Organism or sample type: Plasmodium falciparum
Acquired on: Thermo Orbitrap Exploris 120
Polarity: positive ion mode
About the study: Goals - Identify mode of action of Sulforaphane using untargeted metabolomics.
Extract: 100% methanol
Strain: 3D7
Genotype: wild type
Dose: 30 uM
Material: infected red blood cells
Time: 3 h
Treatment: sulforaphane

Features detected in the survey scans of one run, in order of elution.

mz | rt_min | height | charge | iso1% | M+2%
245.186 | 9.61 | 8.1e5 | - | - | -
194.085 | 9.61 | 7.9e5 | - | - | -
570.423 | 9.61 | 3.6e5 | - | - | -
348.257 | 9.61 | 3.3e5 | - | - | -
252.144 | 9.61 | 2.8e5 | - | - | -
733.256 | 9.63 | 1.5e6 | 1 | 57 | 11
428.178 | 9.63 | 1.2e6 | 1 | 23 | -
216.123 | 9.63 | 6.0e5 | - | - | -
189.123 | 9.63 | 4.8e5 | - | - | -
301.151 | 9.63 | 4.7e5 | - | - | -
614.181 | 9.63 | 3.2e5 | - | - | -
207.098 | 9.63 | 3.1e5 | - | - | -
202.217 | 9.63 | 3.0e5 | - | - | -
475.873 | 9.63 | 2.9e5 | - | - | -
274.092 | 9.64 | 8.5e5 | - | - | -
223.075 | 9.64 | 4.4e5 | - | - | -
500.297 | 9.64 | 3.8e5 | - | - | -
618.184 | 9.64 | 3.4e5 | - | - | -
147.076 | 9.64 | 2.5e5 | - | - | -
679.550 | 9.66 | 5.0e5 | - | - | -
512.239 | 9.66 | 2.4e5 | - | - | -
212.089 | 9.67 | 7.6e5 | - | - | -
453.360 | 9.67 | 7.5e5 | - | - | -
371.265 | 9.67 | 4.1e5 | - | - | -
235.689 | 9.67 | 3.5e5 | - | - | -
147.113 | 9.67 | 3.3e5 | - | - | -
370.172 | 9.69 | 3.6e5 | - | - | -
344.091 | 9.71 | 2.7e6 | - | - | -
194.118 | 9.71 | 1.1e6 | - | - | -
760.200 | 9.71 | 4.3e5 | - | - | -
542.141 | 9.71 | 2.9e5 | - | - | -
328.162 | 9.72 | 8.2e5 | - | - | -
116.077 | 9.72 | 4.3e5 | - | - | -
648.122 | 9.72 | 3.2e5 | - | - | -
278.117 | 9.74 | 1.4e6 | - | - | -
340.273 | 9.74 | 5.9e5 | - | - | -
174.039 | 9.74 | 4.0e5 | - | - | -
679.481 | 9.74 | 3.1e5 | - | - | -
329.154 | 9.74 | 2.8e5 | - | - | -
1037.401 | 9.74 | 2.7e5 | - | - | -
